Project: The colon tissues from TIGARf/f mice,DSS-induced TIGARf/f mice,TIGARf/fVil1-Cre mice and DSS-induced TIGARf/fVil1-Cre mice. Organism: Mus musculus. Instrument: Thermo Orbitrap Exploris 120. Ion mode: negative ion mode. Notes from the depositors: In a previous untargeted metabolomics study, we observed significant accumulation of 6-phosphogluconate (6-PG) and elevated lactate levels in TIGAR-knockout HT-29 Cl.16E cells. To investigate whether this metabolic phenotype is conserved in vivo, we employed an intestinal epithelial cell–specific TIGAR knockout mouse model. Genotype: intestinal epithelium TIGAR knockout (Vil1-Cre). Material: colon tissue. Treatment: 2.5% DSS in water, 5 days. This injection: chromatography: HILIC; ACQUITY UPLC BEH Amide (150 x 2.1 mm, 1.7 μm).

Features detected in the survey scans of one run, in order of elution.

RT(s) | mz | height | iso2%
52 | 375.1812 | 6.0e5 | -
52 | 366.0286 | 5.9e5 | -
52 | 378.1559 | 3.4e5 | -
52 | 79.9573 | 7.1e5 | -
52 | 173.9907 | 4.0e5 | -
52 | 279.1635 | 2.8e5 | -
52 | 257.9690 | 7.5e5 | -
52 | 323.1898 | 1.7e5 | -
52 | 347.1503 | 1.1e6 | -
52 | 558.2600 | 7.4e5 | -
52 | 637.2891 | 5.2e5 | -
52 | 391.1764 | 2.8e5 | -
52 | 571.2592 | 2.5e5 | -
52 | 429.1532 | 2.2e5 | -
52 | 719.2909 | 2.1e5 | -
52 | 531.2415 | 1.8e5 | -
52 | 485.0686 | 1.8e5 | -
52 | 457.2505 | 1.8e5 | -
52 | 797.1118 | 1.6e5 | -
52 | 643.2377 | 1.6e5 | -
52 | 458.2580 | 1.6e5 | -
52 | 394.1512 | 1.6e5 | -
53 | 350.1251 | 6.9e5 | -
53 | 477.3043 | 5.4e5 | -
53 | 550.2822 | 4.5e5 | -
53 | 629.3104 | 3.2e5 | -
53 | 839.1224 | 3.2e5 | -
53 | 854.1774 | 2.5e5 | -
53 | 918.1898 | 2.1e5 | -
53 | 212.0024 | 2.0e5 | -
53 | 479.3198 | 1.8e5 | -
53 | 363.0174 | 1.4e6 | -
53 | 641.0908 | 1.1e6 | 20
53 | 677.4031 | 3.4e5 | -
53 | 937.5804 | 2.6e5 | -
53 | 851.2035 | 2.6e5 | -
53 | 790.1653 | 2.5e5 | -
53 | 683.1017 | 2.5e5 | -
53 | 285.1345 | 2.3e5 | -
53 | 253.0506 | 1.9e5 | -
